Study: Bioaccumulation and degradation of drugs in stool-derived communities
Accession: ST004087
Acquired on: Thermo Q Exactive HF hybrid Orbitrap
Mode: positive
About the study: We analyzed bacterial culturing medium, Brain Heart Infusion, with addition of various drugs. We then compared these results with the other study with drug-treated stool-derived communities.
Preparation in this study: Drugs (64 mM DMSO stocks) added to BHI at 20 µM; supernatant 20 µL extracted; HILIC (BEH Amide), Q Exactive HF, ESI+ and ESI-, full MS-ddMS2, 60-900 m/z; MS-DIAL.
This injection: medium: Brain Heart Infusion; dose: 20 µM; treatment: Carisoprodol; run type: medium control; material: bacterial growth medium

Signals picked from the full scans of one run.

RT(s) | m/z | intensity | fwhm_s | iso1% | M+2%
161 | 562.2541 | 1.9e6 | 2 | - | -
161 | 366.1639 | 1.8e6 | 3 | - | -
161 | 262.1288 | 1.4e6 | 5 | - | -
161 | 230.1137 | 1.4e6 | 2 | - | -
161 | 325.1490 | 1.1e6 | 2 | - | -
161 | 488.2712 | 1.1e6 | 3 | - | -
161 | 589.3192 | 8.0e5 | 2 | - | -
161 | 164.0918 | 7.3e5 | 4 | - | -
161 | 370.2085 | 7.0e5 | 3 | - | -
161 | 407.2654 | 7.0e5 | 4 | - | -
161 | 195.1129 | 6.7e5 | 2 | - | -
161 | 314.1711 | 6.7e5 | 6 | - | -
161 | 242.1137 | 5.3e5 | 2 | - | -
161 | 767.3571 | 4.9e5 | 2 | - | -
161 | 498.3400 | 3.9e5 | 2 | - | -
161 | 373.2810 | 3.5e6 | 4 | 20 | -
161 | 233.1498 | 1.9e6 | 3 | - | -
161 | 268.1269 | 1.9e6 | 2 | - | -
161 | 157.0609 | 1.7e6 | 3 | - | -
161 | 546.2768 | 1.5e6 | 2 | - | -
161 | 388.1352 | 1.1e6 | 2 | - | -
161 | 133.0609 | 1.1e6 | 3 | - | -
161 | 499.2881 | 7.2e5 | 4 | - | -
161 | 388.2076 | 6.3e5 | 4 | - | -
161 | 485.2721 | 4.8e5 | 7 | - | -
161 | 308.1274 | 4.6e5 | 4 | - | -
161 | 245.0971 | 4.5e5 | 3 | - | -
161 | 397.2197 | 3.9e5 | 2 | - | -
162 | 72.0813 | 3.9e6 | 3 | - | -
162 | 277.1396 | 1.7e6 | 4 | - | -
162 | 118.0614 | 1.6e6 | 2 | - | -
162 | 280.2020 | 1.6e6 | 3 | - | -
162 | 271.1290 | 1.3e6 | 3 | - | -
162 | 276.1379 | 1.1e6 | 2 | - | -
162 | 527.2823 | 9.3e5 | 4 | - | -
162 | 382.2451 | 7.8e5 | 2 | - | -
162 | 491.2827 | 7.7e5 | 2 | - | -
162 | 212.1030 | 5.5e5 | 9 | - | -
162 | 316.1774 | 5.3e5 | 2 | - | -
162 | 355.1978 | 5.0e5 | 3 | - | -
162 | 61.5356 | 5.0e5 | 3 | - | -
162 | 61.5366 | 3.7e5 | 2 | - | -
162 | 437.2032 | 4.8e6 | 3 | 22 | -
162 | 290.1712 | 4.4e6 | 2 | 13 | -
162 | 497.2722 | 4.3e6 | 3 | 26 | -
162 | 528.2305 | 2.7e6 | 2 | 23 | -
162 | 83.0608 | 2.5e6 | 2 | - | -
162 | 423.1979 | 2.3e6 | 3 | - | -
162 | 375.1876 | 1.9e6 | 3 | - | -
162 | 374.2033 | 1.6e6 | 2 | - | -
162 | 363.1513 | 1.0e6 | 2 | - | -
162 | 67.2895 | 8.6e5 | 2 | - | -
162 | 462.2563 | 8.3e5 | 2 | - | -
162 | 418.2295 | 8.2e5 | 3 | - | -
162 | 472.2401 | 7.8e5 | 5 | - | -
162 | 344.1348 | 7.6e5 | 4 | - | -
162 | 492.2666 | 6.9e5 | 3 | - | -
162 | 67.2906 | 6.6e5 | 2 | - | -
162 | 459.2445 | 6.4e5 | 3 | - | -
162 | 367.1978 | 6.3e5 | 2 | - | -
162 | 563.3040 | 5.8e5 | 3 | - | -
162 | 425.2507 | 5.7e5 | 3 | - | -
162 | 206.1025 | 5.6e5 | 2 | - | -
162 | 251.1140 | 5.5e5 | 3 | - | -
162 | 857.4254 | 5.0e5 | 2 | - | -
162 | 369.1761 | 4.5e5 | 4 | - | -
162 | 777.3749 | 3.7e5 | 2 | - | -
162 | 330.1663 | 3.5e5 | 3 | - | -
162 | 315.1662 | 4.3e6 | 2 | 11 | -
162 | 755.3938 | 3.8e6 | 2 | 41 | 13
162 | 214.1186 | 2.2e6 | 2 | - | -
162 | 362.1922 | 1.5e6 | 4 | - | -
162 | 278.1168 | 1.4e6 | 2 | - | -
162 | 635.2840 | 1.2e6 | 3 | 42 | -
162 | 646.3408 | 1.0e6 | 3 | - | -
162 | 328.1981 | 9.9e5 | 2 | - | -
162 | 377.2033 | 8.9e5 | 4 | - | -
162 | 565.2619 | 8.5e5 | 3 | - | -
162 | 530.2952 | 7.8e5 | 2 | - | -
162 | 460.2403 | 7.7e5 | 3 | - | -
162 | 244.1656 | 7.4e5 | 2 | - | -
162 | 415.2190 | 7.0e5 | 4 | - | -
162 | 508.2391 | 6.8e5 | 3 | - | -
162 | 270.1583 | 6.7e5 | 2 | - | -
162 | 338.1466 | 6.5e5 | 2 | - | -
162 | 385.2083 | 6.0e5 | 4 | - | -
162 | 199.1079 | 6.0e5 | 2 | - | -
162 | 360.1878 | 5.9e5 | 4 | - | -
162 | 775.3981 | 5.9e5 | 2 | - | -
162 | 391.2189 | 5.1e5 | 8 | - | -
162 | 148.0606 | 5.1e5 | 2 | - | -
162 | 399.2238 | 4.8e5 | 3 | - | -
162 | 210.0432 | 4.4e5 | 3 | - | -
162 | 458.3087 | 4.3e5 | 11 | - | -
162 | 577.3348 | 4.1e5 | 2 | - | -
162 | 504.2661 | 4.0e5 | 3 | - | -
162 | 511.2878 | 3.7e5 | 4 | - | -
162 | 614.8401 | 3.6e5 | 2 | 118 | -
162 | 276.1461 | 3.5e5 | 2 | - | -
163 | 348.1767 | 3.7e6 | 3 | 15 | -
163 | 466.2275 | 3.7e6 | 3 | 22 | -
163 | 456.3184 | 2.1e6 | 3 | 28 | -
163 | 84.0448 | 1.6e6 | 3 | - | -
163 | 333.1767 | 1.5e6 | 5 | - | -
163 | 311.1239 | 1.4e6 | 2 | - | -
163 | 373.2560 | 1.2e6 | 2 | - | -
163 | 112.0508 | 1.2e6 | 2 | - | -
163 | 121.0627 | 9.7e5 | 2 | - | -
163 | 665.3146 | 9.4e5 | 2 | - | -
163 | 419.2136 | 7.8e5 | 4 | - | -
163 | 515.2832 | 7.5e5 | 6 | - | -
163 | 529.2980 | 7.1e5 | 3 | - | -
163 | 892.4466 | 5.7e5 | 2 | 110 | -
163 | 227.1390 | 5.7e5 | 4 | - | -
163 | 671.3509 | 5.3e5 | 2 | 63 | -
163 | 339.1652 | 4.9e5 | 6 | - | -
163 | 319.1501 | 4.5e5 | 2 | - | -
163 | 461.2244 | 4.4e5 | 4 | - | -
163 | 503.2826 | 4.4e5 | 3 | - | -
163 | 98.0603 | 4.2e5 | 3 | - | -
163 | 259.1407 | 4.0e5 | 2 | - | -
163 | 465.1656 | 3.8e5 | 2 | - | -
163 | 451.2656 | 3.7e5 | 8 | - | -
163 | 417.2903 | 3.7e5 | 4 | - | -
163 | 286.1761 | 3.4e5 | 5 | - | -
163 | 300.1554 | 3.3e5 | 6 | - | -
163 | 304.1504 | 4.0e6 | 4 | 13 | -
163 | 184.0717 | 3.0e6 | 2 | - | -
163 | 381.1870 | 1.5e6 | 3 | 18 | -
163 | 337.1607 | 1.4e6 | 3 | - | -
163 | 288.1555 | 1.1e6 | 2 | - | -
163 | 361.2085 | 1.1e6 | 5 | - | -
163 | 368.2301 | 1.1e6 | 2 | - | -
163 | 879.4570 | 9.8e5 | 2 | 43 | -
163 | 545.2362 | 9.4e5 | 2 | - | -
163 | 513.3398 | 8.2e5 | 3 | - | -
163 | 296.1242 | 7.9e5 | 2 | - | -
163 | 421.2556 | 7.9e5 | 2 | - | -
163 | 419.2431 | 7.6e5 | 3 | - | -
163 | 506.2339 | 7.6e5 | 3 | - | -
163 | 413.2029 | 7.1e5 | 3 | - | -
163 | 432.2458 | 6.8e5 | 4 | - | -
163 | 272.1242 | 6.7e5 | 2 | - | -
163 | 158.1176 | 6.1e5 | 13 | - | -
163 | 297.1084 | 6.0e5 | 2 | - | -
163 | 260.1243 | 5.7e5 | 4 | - | -
163 | 182.9852 | 5.2e5 | 14 | - | -
163 | 606.2982 | 5.2e5 | 2 | - | -
163 | 582.2861 | 5.0e5 | 3 | - | -
163 | 513.3038 | 4.3e5 | 2 | - | -
163 | 393.1782 | 4.2e5 | 3 | - | -
163 | 344.2011 | 3.7e5 | 2 | - | -
163 | 384.1764 | 3.7e5 | 2 | - | -
163 | 382.1605 | 3.6e5 | 5 | - | -
163 | 270.1456 | 3.2e5 | 2 | - | -
163 | 244.0938 | 4.7e6 | 4 | - | -
163 | 265.1218 | 4.4e6 | 2 | - | -
163 | 571.3089 | 1.9e6 | 2 | 34 | -
163 | 134.0813 | 1.7e6 | 2 | - | -
163 | 422.2132 | 1.4e6 | 3 | 26 | -
163 | 359.1927 | 1.2e6 | 3 | - | -
163 | 868.4052 | 9.9e5 | 2 | - | -
163 | 327.1664 | 6.7e5 | 6 | - | -
163 | 409.2193 | 6.6e5 | 2 | - | -
163 | 430.3023 | 6.2e5 | 10 | - | -
163 | 274.1515 | 5.1e5 | 5 | - | -
163 | 438.2351 | 4.0e5 | 3 | - | -
164 | 430.2298 | 4.6e6 | 3 | 20 | -
164 | 390.1870 | 3.3e6 | 3 | 19 | -
164 | 244.6471 | 2.1e6 | 3 | 33 | -
164 | 662.3255 | 1.8e6 | 2 | 37 | -
164 | 488.2880 | 1.7e6 | 3 | 24 | -
164 | 450.2559 | 1.6e6 | 3 | - | -
164 | 95.0607 | 1.5e6 | 3 | - | -
164 | 162.0761 | 1.4e6 | 3 | - | -
164 | 458.2248 | 1.0e6 | 3 | - | -
164 | 284.1969 | 9.0e5 | 2 | - | -
164 | 282.1813 | 7.7e5 | 3 | - | -
164 | 835.4186 | 6.1e5 | 2 | - | -
164 | 472.2043 | 5.6e5 | 2 | - | -
164 | 354.2137 | 4.6e5 | 2 | - | -
164 | 239.1140 | 4.4e5 | 4 | - | -
164 | 608.2967 | 4.2e5 | 3 | - | -
164 | 357.1770 | 3.4e6 | 2 | - | -
164 | 376.1717 | 2.6e6 | 5 | - | -
164 | 91.5521 | 2.3e6 | 2 | - | -
164 | 528.2663 | 2.2e6 | 3 | 30 | -
164 | 110.0715 | 1.9e6 | 3 | - | -
164 | 91.5540 | 1.6e6 | 2 | - | -
164 | 345.1764 | 1.4e6 | 2 | - | -
164 | 416.2867 | 1.4e6 | 5 | - | -
164 | 559.3274 | 1.3e6 | 2 | 24 | -
164 | 251.1503 | 1.3e6 | 3 | - | -
164 | 478.2300 | 1.2e6 | 2 | - | -
164 | 516.2665 | 9.5e5 | 3 | - | -
164 | 471.2565 | 9.0e5 | 4 | - | -
164 | 338.1349 | 7.2e5 | 3 | - | -
164 | 386.2035 | 5.9e5 | 5 | - | -
164 | 406.1822 | 5.5e5 | 2 | - | -
164 | 387.1512 | 5.2e5 | 2 | - | -
164 | 234.1238 | 5.2e5 | 3 | - | -
164 | 223.1553 | 4.9e5 | 2 | - | -
164 | 269.1243 | 4.4e5 | 4 | - | -
164 | 91.8030 | 4.0e5 | 2 | - | -
164 | 225.1235 | 3.8e5 | 2 | - | -
164 | 567.2749 | 3.4e5 | 2 | - | -
165 | 266.1864 | 4.3e6 | 2 | 16 | -
165 | 212.1758 | 1.6e6 | 3 | - | -
165 | 316.1506 | 1.2e6 | 2 | - | -
165 | 129.1024 | 1.2e6 | 2 | - | -
165 | 393.2499 | 9.6e5 | 3 | - | -
165 | 275.1351 | 9.5e5 | 2 | - | -
165 | 64.7019 | 7.3e5 | 2 | - | -
165 | 288.1666 | 6.3e5 | 2 | - | -
165 | 474.3289 | 5.7e5 | 2 | - | -
165 | 224.1129 | 4.3e5 | 4 | - | -
165 | 64.7030 | 4.0e5 | 2 | - | -
165 | 502.3235 | 3.8e5 | 2 | - | -
165 | 354.0788 | 3.7e5 | 2 | - | -
165 | 310.1399 | 2.9e6 | 2 | - | -
165 | 157.0972 | 1.8e6 | 2 | - | -
165 | 595.3200 | 1.6e6 | 2 | - | -
165 | 263.1140 | 1.5e6 | 2 | - | -
165 | 375.2391 | 1.0e6 | 2 | - | -
165 | 328.1977 | 9.1e5 | 2 | - | -
165 | 218.1137 | 8.3e5 | 4 | - | -
165 | 284.1219 | 7.1e5 | 2 | - | -
165 | 279.1451 | 6.6e5 | 2 | - | -
165 | 322.1433 | 6.3e5 | 4 | - | -
165 | 242.1247 | 5.9e5 | 2 | - | -
165 | 447.2088 | 5.0e5 | 4 | - | -
165 | 661.2853 | 5.0e5 | 2 | - | -
165 | 240.1706 | 3.9e5 | 2 | - | -
165 | 388.1954 | 3.7e5 | 2 | - | -
165 | 302.1456 | 3.7e5 | 2 | - | -
165 | 359.2653 | 4.1e6 | 6 | - | -
165 | 437.2509 | 3.1e6 | 5 | - | -
165 | 345.2498 | 2.6e6 | 2 | - | -
165 | 360.1501 | 2.5e6 | 2 | - | -
165 | 573.3144 | 2.2e6 | 2 | 28 | -
165 | 357.2497 | 1.9e6 | 5 | 19 | -
165 | 231.1107 | 1.8e6 | 2 | - | -
165 | 543.2776 | 1.3e6 | 2 | - | -
165 | 659.3366 | 1.2e6 | 2 | - | -
165 | 562.2726 | 7.7e5 | 2 | - | -
165 | 295.2494 | 6.2e5 | 2 | - | -
165 | 341.1823 | 5.6e5 | 6 | - | -
165 | 265.1297 | 5.4e5 | 3 | - | -
165 | 654.8623 | 5.4e5 | 2 | - | -
165 | 326.1344 | 5.0e5 | 2 | - | -
165 | 557.2930 | 4.1e5 | 5 | - | -
165 | 331.1873 | 3.3e5 | 4 | - | -
166 | 334.1609 | 4.2e6 | 4 | 12 | -
166 | 142.0976 | 3.5e6 | 2 | - | -
166 | 336.2282 | 3.2e6 | 2 | - | -
166 | 233.1498 | 2.0e6 | 2 | - | -
166 | 422.2495 | 1.7e6 | 2 | - | -
166 | 557.3661 | 1.4e6 | 3 | 33 | -
166 | 687.3333 | 1.3e6 | 2 | 80 | -
166 | 304.1615 | 1.3e6 | 3 | - | -
166 | 722.3179 | 1.3e6 | 3 | 36 | -
166 | 287.1170 | 1.2e6 | 2 | - | -
166 | 446.2247 | 9.4e5 | 3 | - | -
166 | 180.0866 | 8.9e5 | 4 | - | -
166 | 179.1285 | 7.9e5 | 5 | - | -
166 | 385.2559 | 7.9e5 | 8 | - | -
166 | 718.3621 | 7.3e5 | 3 | - | -
166 | 254.6479 | 7.0e5 | 2 | - | -
166 | 193.1316 | 6.9e5 | 4 | - | -
166 | 484.2659 | 5.5e5 | 2 | - | -
166 | 647.3251 | 5.4e5 | 2 | - | -
166 | 125.0711 | 4.8e5 | 23 | - | -
166 | 638.4237 | 4.7e5 | 4 | - | -
166 | 404.7558 | 4.7e5 | 2 | - | -
166 | 274.1762 | 4.3e5 | 2 | - | -
166 | 761.3834 | 3.9e5 | 3 | - | -
166 | 465.1654 | 4.6e6 | 2 | 21 | -
166 | 149.0267 | 3.9e6 | 2 | - | -
166 | 374.6889 | 3.8e6 | 2 | 67 | -
166 | 368.2299 | 2.5e6 | 2 | 18 | -
166 | 253.0933 | 2.5e6 | 2 | - | -
166 | 383.2041 | 1.7e6 | 3 | - | -
166 | 357.1883 | 1.4e6 | 2 | - | -
166 | 188.0352 | 1.3e6 | 2 | - | -
166 | 653.3618 | 1.3e6 | 2 | - | -
166 | 432.2083 | 1.1e6 | 2 | - | -
166 | 499.2592 | 8.7e5 | 2 | 62 | -
166 | 334.1437 | 7.8e5 | 1 | - | -
166 | 170.1653 | 7.7e5 | 2 | - | -
166 | 253.1295 | 5.8e5 | 4 | - | -
166 | 429.7312 | 5.4e5 | 2 | - | -
166 | 309.1297 | 4.6e5 | 2 | - | -
166 | 409.1823 | 4.5e5 | 2 | - | -
166 | 377.1748 | 4.2e5 | 4 | - | -
167 | 231.0978 | 1.9e6 | 2 | - | -
167 | 364.1617 | 1.9e6 | 2 | - | -
167 | 274.0921 | 1.8e6 | 3 | - | -
167 | 328.6937 | 1.3e6 | 3 | - | -
167 | 303.1453 | 6.5e5 | 2 | - | -
167 | 454.1935 | 6.0e5 | 2 | - | -
167 | 368.1458 | 4.7e5 | 3 | - | -
167 | 129.1388 | 4.3e5 | 2 | - | -
167 | 289.1399 | 3.8e5 | 2 | - | -
167 | 232.1292 | 4.7e6 | 2 | - | -
167 | 230.1863 | 3.9e6 | 2 | - | -
167 | 340.1980 | 3.3e6 | 3 | 22 | -
167 | 263.1063 | 2.5e6 | 2 | - | -
167 | 259.2752 | 1.9e6 | 2 | - | -
167 | 118.0654 | 1.7e6 | 25 | - | -
167 | 256.9532 | 1.7e6 | 1 | - | -
167 | 502.2510 | 1.3e6 | 2 | - | -
167 | 265.0851 | 1.2e6 | 3 | - | -
167 | 433.1926 | 9.3e5 | 2 | - | -
167 | 693.2499 | 8.3e5 | 2 | - | -
167 | 543.2541 | 7.4e5 | 2 | - | -
167 | 241.1296 | 5.1e5 | 4 | - | -
167 | 184.0734 | 3.7e6 | 2 | - | -
167 | 389.2033 | 2.9e6 | 2 | - | -
167 | 656.3806 | 2.9e6 | 3 | 38 | -
167 | 545.3081 | 2.7e6 | 2 | - | -
167 | 519.2291 | 2.5e6 | 2 | 28 | -
167 | 125.0000 | 2.2e6 | 3 | - | -
167 | 329.1822 | 1.9e6 | 3 | - | -
167 | 198.1237 | 1.6e6 | 2 | - | -
167 | 612.3006 | 1.6e6 | 1 | - | -
167 | 64.7777 | 1.4e6 | 2 | - | -
167 | 423.2605 | 1.2e6 | 2 | - | -
167 | 361.1982 | 1.1e6 | 3 | - | -
167 | 467.2615 | 9.4e5 | 3 | - | -
167 | 64.7787 | 8.4e5 | 3 | - | -
167 | 98.9848 | 7.3e5 | 1 | - | -
167 | 390.7526 | 7.1e5 | 2 | - | -
167 | 302.5202 | 6.9e5 | 3 | - | -
167 | 573.2884 | 6.8e5 | 4 | - | -
167 | 404.2140 | 6.8e5 | 8 | - | -
167 | 333.1659 | 6.8e5 | 3 | - | -
167 | 363.1872 | 5.4e5 | 4 | - | -
167 | 411.2346 | 4.0e5 | 4 | - | -
167 | 247.0574 | 3.9e5 | 1 | - | -
168 | 551.2852 | 2.4e6 | 1 | - | -
168 | 650.3672 | 1.1e6 | 2 | 73 | -
168 | 608.2957 | 1.0e6 | 2 | - | -
168 | 289.1507 | 9.6e5 | 5 | - | -
168 | 329.1952 | 9.6e5 | 2 | - | -
168 | 440.2252 | 9.5e5 | 2 | - | -
168 | 424.2195 | 7.7e5 | 3 | - | -
168 | 303.1551 | 6.8e5 | 2 | - | -
168 | 316.1631 | 5.8e5 | 3 | - | -
168 | 109.0690 | 3.3e6 | 2 | - | -
168 | 477.2196 | 2.0e6 | 3 | - | -
168 | 83.0608 | 1.5e6 | 2 | - | -
168 | 227.1028 | 1.3e6 | 3 | - | -
168 | 245.1264 | 8.5e5 | 2 | - | -
168 | 342.0701 | 8.3e5 | 2 | - | -
168 | 296.1602 | 7.9e5 | 2 | - | -
168 | 423.2352 | 7.1e5 | 3 | - | -
168 | 415.2269 | 6.6e5 | 3 | - | -
168 | 504.2302 | 5.9e5 | 5 | - | -
168 | 126.0551 | 3.3e5 | 3 | - | -
168 | 333.1921 | 3.3e6 | 3 | - | -
168 | 588.2990 | 2.3e6 | 2 | 25 | -
168 | 431.2137 | 2.1e6 | 7 | - | -
168 | 252.1709 | 2.0e6 | 3 | - | -
168 | 274.1396 | 1.4e6 | 3 | - | -
168 | 325.0431 | 1.4e6 | 3 | - | -
168 | 390.1979 | 1.2e6 | 1 | - | -
168 | 598.3921 | 1.1e6 | 1 | - | -
168 | 292.1503 | 1.0e6 | 3 | - | -
168 | 61.0317 | 9.4e5 | 2 | - | -
168 | 239.1392 | 8.1e5 | 4 | - | -
168 | 438.2538 | 7.5e5 | 4 | - | -
168 | 297.1080 | 7.4e5 | 2 | - | -
168 | 61.0326 | 6.9e5 | 2 | - | -
168 | 660.3201 | 6.8e5 | 3 | - | -
168 | 63.2034 | 6.4e5 | 2 | - | -
168 | 430.2776 | 5.8e5 | 6 | - | -
168 | 456.2932 | 4.0e5 | 4 | - | -
169 | 362.1559 | 3.0e6 | 2 | - | -
169 | 319.1401 | 2.5e6 | 2 | - | -
169 | 199.0826 | 1.7e6 | 2 | - | -
169 | 453.2459 | 1.6e6 | 3 | - | -
169 | 192.0866 | 1.5e6 | 3 | - | -
169 | 398.2044 | 1.4e6 | 2 | - | -
169 | 436.2406 | 1.3e6 | 2 | - | -
169 | 387.1990 | 9.9e5 | 2 | - | -
169 | 134.0579 | 9.6e5 | 1 | - | -
169 | 65.0485 | 9.5e5 | 3 | - | -
169 | 98.0240 | 9.1e5 | 2 | - | -
169 | 259.1293 | 9.0e5 | 3 | - | -
169 | 72.0499 | 8.5e5 | 4 | - | -
169 | 370.2086 | 8.5e5 | 5 | - | -
169 | 391.1823 | 8.5e5 | 4 | - | -
169 | 377.2033 | 8.3e5 | 2 | - | -
169 | 150.0761 | 7.8e5 | 2 | - | -
169 | 442.2776 | 7.1e5 | 6 | - | -
169 | 65.0495 | 7.0e5 | 3 | - | -
169 | 72.0511 | 6.6e5 | 4 | - | -
169 | 70.0293 | 6.6e5 | 2 | - | -
169 | 226.1550 | 6.5e5 | 4 | - | -
169 | 346.1612 | 5.7e5 | 1 | - | -
